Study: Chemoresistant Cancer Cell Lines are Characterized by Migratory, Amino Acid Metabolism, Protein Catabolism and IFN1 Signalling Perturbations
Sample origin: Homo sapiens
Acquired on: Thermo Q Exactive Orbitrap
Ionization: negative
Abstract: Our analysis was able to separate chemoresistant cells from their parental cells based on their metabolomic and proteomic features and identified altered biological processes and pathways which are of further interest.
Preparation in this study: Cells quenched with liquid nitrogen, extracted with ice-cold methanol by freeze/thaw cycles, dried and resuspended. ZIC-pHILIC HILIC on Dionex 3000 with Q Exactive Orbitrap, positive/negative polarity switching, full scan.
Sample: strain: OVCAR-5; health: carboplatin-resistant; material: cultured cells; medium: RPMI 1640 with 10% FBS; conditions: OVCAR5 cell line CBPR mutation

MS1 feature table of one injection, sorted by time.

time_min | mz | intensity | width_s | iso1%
29.39 | 203.8499 | 3.4e5 | 5 | -
29.42 | 394.6602 | 7.8e5 | 139 | -
29.51 | 170.8630 | 2.5e5 | 84 | -
29.56 | 404.7026 | 2.3e5 | 84 | -
29.59 | 188.9034 | 5.3e5 | 83 | -
29.59 | 205.7951 | 4.4e5 | 7 | -
29.59 | 203.7978 | 3.6e5 | 7 | -
29.59 | 226.8403 | 2.7e5 | 56 | -
29.59 | 294.7012 | 2.6e5 | 5 | -
29.62 | 369.9441 | 2.3e5 | 79 | -
29.68 | 205.8632 | 4.0e5 | 8 | -
29.74 | 205.8686 | 5.1e5 | 8 | -
29.74 | 203.8703 | 4.1e5 | 12 | -
29.77 | 228.8289 | 4.3e5 | 125 | -
29.80 | 203.8499 | 4.2e5 | 5 | -
29.86 | 187.8837 | 2.5e5 | 15 | -
29.89 | 96.9695 | 5.4e5 | 71 | -
29.95 | 89.0242 | 1.4e6 | 58 | -
29.95 | 392.6629 | 7.3e5 | 146 | -
29.97 | 205.7950 | 3.6e5 | 15 | -
29.98 | 205.7996 | 3.8e5 | 39 | -
29.98 | 203.8020 | 3.1e5 | 22 | -
30.00 | 186.9053 | 1.2e6 | 106 | -
30.00 | 203.7974 | 3.2e5 | 16 | -
30.00 | 317.7710 | 2.9e5 | 9 | -
30.00 | 294.7015 | 2.2e5 | 15 | -
30.01 | 205.8580 | 3.5e5 | 30 | -
30.01 | 406.7012 | 3.0e5 | 17 | -
30.04 | 205.8479 | 4.6e5 | 9 | -
30.16 | 205.8648 | 3.8e5 | 16 | -
30.21 | 205.8685 | 4.4e5 | 12 | -
30.22 | 203.8680 | 4.5e5 | 25 | -
30.24 | 292.8009 | 2.7e5 | 9 | -
30.41 | 203.7972 | 2.3e5 | 9 | -
30.42 | 205.7947 | 2.6e5 | 9 | -
30.53 | 312.6951 | 2.5e5 | 10 | -
30.56 | 296.7974 | 2.8e5 | 10 | -
30.57 | 205.8663 | 6.7e5 | 10 | -
30.57 | 203.8688 | 6.7e5 | 12 | -
30.57 | 208.8334 | 4.7e5 | 168 | -
30.57 | 205.8056 | 4.4e5 | 30 | -
30.57 | 203.8082 | 3.7e5 | 31 | -
30.57 | 294.8212 | 3.5e5 | 8 | -
30.57 | 294.7192 | 3.4e5 | 8 | -
30.57 | 205.7930 | 3.0e5 | 6 | -
30.57 | 203.7961 | 2.7e5 | 5 | -
30.59 | 292.8009 | 3.1e5 | 15 | -
30.83 | 205.7992 | 3.2e5 | 17 | -
30.83 | 203.8022 | 2.5e5 | 30 | -
30.95 | 294.1793 | 2.3e5 | 100 | -
30.97 | 294.7994 | 3.8e5 | 16 | -
30.98 | 205.8056 | 4.1e5 | 28 | -
30.98 | 203.8082 | 3.4e5 | 24 | -
31.00 | 100.9853 | 5.3e5 | 142 | -
31.01 | 296.7975 | 2.5e5 | 16 | -
31.12 | 221.8618 | 2.3e5 | 102 | -
31.14 | 310.6975 | 2.3e5 | 9 | -
31.15 | 282.8318 | 2.3e5 | 28 | -
31.23 | 496.5893 | 2.3e5 | 25 | -
31.24 | 203.8689 | 6.8e5 | 15 | -
31.24 | 294.7994 | 4.0e5 | 21 | -
31.24 | 205.7943 | 2.8e5 | 19 | -
31.27 | 325.6913 | 3.2e5 | 27 | -
31.29 | 205.8579 | 2.3e5 | 13 | -
31.39 | 205.7994 | 3.1e5 | 10 | -
31.39 | 203.8025 | 2.9e5 | 4 | -
31.41 | 96.9695 | 6.6e5 | 63 | -
31.47 | 205.8668 | 3.3e5 | 8 | -
31.58 | 292.8009 | 2.6e5 | 8 | -
31.59 | 205.8578 | 2.4e5 | 13 | -
31.62 | 485.5910 | 2.4e5 | 15 | -
31.67 | 205.8682 | 4.7e5 | 10 | -
31.74 | 205.7956 | 3.4e5 | 8 | -
31.74 | 203.7982 | 2.7e5 | 9 | -
31.74 | 288.1565 | 2.4e5 | 39 | -
31.76 | 296.7974 | 2.9e5 | 23 | -
31.80 | 205.8057 | 3.0e5 | 6 | -
31.80 | 203.8083 | 2.3e5 | 16 | -
